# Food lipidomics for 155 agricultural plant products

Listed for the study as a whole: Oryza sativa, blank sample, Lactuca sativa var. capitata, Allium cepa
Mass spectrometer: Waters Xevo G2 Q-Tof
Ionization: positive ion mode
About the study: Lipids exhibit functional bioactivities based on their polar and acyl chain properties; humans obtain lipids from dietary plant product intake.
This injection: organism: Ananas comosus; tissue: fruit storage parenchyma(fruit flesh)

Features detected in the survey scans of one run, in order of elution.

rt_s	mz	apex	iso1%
476	782.724	3.5e2	-
476	338.346	3.5e2	-
476	822.748	3.5e2	-
476	871.564	3.8e2	-
477	241.204	5.9e2	-
477	409.382	4.2e2	-
477	719.546	6.6e2	-
477	1056.314	3.7e2	-
478	727.656	3.6e2	-
478	1055.287	2.8e2	-
478	795.737	7.3e2	-
478	986.809	3.7e2	-
479	940.803	7.8e2	-
479	965.752	7.8e2	-
479	111.093	7.0e2	-
479	783.726	5.4e2	-
479	1000.842	4.8e2	-
479	1136.965	4.2e2	-
479	688.495	3.5e2	-
479	279.157	2.7e2	-
479	946.845	6.7e2	-
479	692.503	5.4e2	-
479	967.768	4.2e2	-
479	910.779	4.2e2	-
479	190.952	4.1e2	-
479	901.706	4.1e2	-
479	1026.834	3.8e2	-
479	301.218	3.5e2	-
479	835.746	3.0e2	-
479	716.520	2.9e2	-
479	967.847	2.8e2	-
479	199.177	2.7e2	-
479	899.794	7.5e2	-
480	949.781	9.5e2	-
480	946.825	7.2e2	-
480	917.697	6.0e2	-
480	952.810	3.7e2	-
480	796.739	3.3e2	-
480	832.744	3.2e2	-
481	901.735	8.7e2	-
481	902.721	5.5e2	-
481	925.794	5.3e2	88
481	1012.848	5.3e2	-
482	169.135	1.0e3	-
482	190.959	8.1e2	-
483	862.747	6.3e2	-
483	858.758	5.7e2	-
483	219.174	3.7e2	-
483	1156.332	5.7e2	-
483	279.094	5.1e2	-
483	392.296	5.0e2	-
483	167.032	4.3e2	-
483	1209.357	4.2e2	-
483	823.742	3.8e2	-
485	1157.352	4.3e2	-
485	183.143	3.7e2	-
485	156.113	3.0e2	-
485	118.085	3.0e2	-
485	1158.335	6.2e2	-
485	862.779	2.7e2	-
486	125.108	4.9e2	-
486	682.664	4.8e2	-
486	1311.033	3.9e2	-
486	850.760	3.5e2	-
486	693.521	2.9e2	-
486	188.958	8.4e2	-
486	964.812	4.7e2	-
487	128.107	4.8e2	-
487	925.795	4.2e2	-
487	207.159	4.8e2	-
489	884.782	8.6e2	-
489	155.118	3.7e2	-
489	820.751	5.0e2	-
489	128.111	4.3e2	-
489	773.512	3.9e2	-
489	273.253	3.7e2	-
489	1070.336	7.9e2	-
489	684.653	4.6e2	-
489	771.525	3.9e2	-
489	139.122	3.8e2	-
489	871.572	3.3e2	39
489	885.764	3.1e2	-
489	965.832	2.7e2	-
489	896.760	6.8e2	-
489	1071.353	6.8e2	48
489	1068.363	5.2e2	-
490	822.718	4.7e2	-
490	631.631	4.1e2	-
490	963.791	3.3e2	-
490	1069.327	7.1e2	-
490	279.157	3.3e2	-
490	427.383	3.0e2	-
490	183.151	5.7e2	-
490	716.525	4.4e2	-
490	691.513	3.1e2	-
490	838.775	2.9e2	-
490	188.957	8.0e2	-
490	1171.345	6.3e2	-
491	849.759	9.2e2	43
491	861.762	8.1e2	-
